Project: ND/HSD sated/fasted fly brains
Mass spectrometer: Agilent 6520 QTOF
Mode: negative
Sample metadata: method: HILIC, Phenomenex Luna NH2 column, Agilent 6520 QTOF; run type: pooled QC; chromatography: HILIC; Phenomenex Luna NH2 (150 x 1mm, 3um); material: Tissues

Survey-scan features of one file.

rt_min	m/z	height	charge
16.00	390.991	9.1e2	-
16.00	301.970	8.0e2	-
16.03	578.008	1.8e3	-
16.05	289.964	9.5e2	-
16.07	239.968	8.6e2	-
16.10	156.988	9.2e2	-
16.12	247.042	1.0e3	-
16.13	270.928	7.4e2	-
16.17	188.907	1.2e3	-
16.25	196.906	8.2e2	-
16.25	254.877	7.5e2	-
16.28	194.939	1.3e3	-
16.28	325.020	7.8e2	-
16.30	270.880	1.4e3	-
16.30	204.913	1.4e3	-
16.30	247.047	1.2e3	-
16.33	270.932	8.3e2	-
16.35	143.106	7.6e2	-
16.38	208.072	7.3e2	-
16.42	270.879	1.7e3	-
16.43	236.862	1.4e3	-
16.43	249.026	9.1e2	-
16.45	294.889	7.7e2	-
16.47	114.926	1.7e3	-
16.47	258.921	1.6e3	-
16.47	336.900	1.5e3	-
16.47	293.888	8.5e2	-
16.48	150.943	8.6e2	-
16.48	283.265	7.3e2	-
16.50	248.971	1.0e3	-
16.50	285.098	7.1e2	-
16.52	248.870	1.2e3	-
16.52	150.940	9.5e2	-
16.53	370.870	1.2e3	-
16.55	138.941	2.2e3	-
16.55	192.902	1.7e3	-
16.57	188.903	1.9e3	-
16.57	269.065	1.2e3	-
16.58	220.887	2.0e3	-
16.58	247.041	1.1e3	-
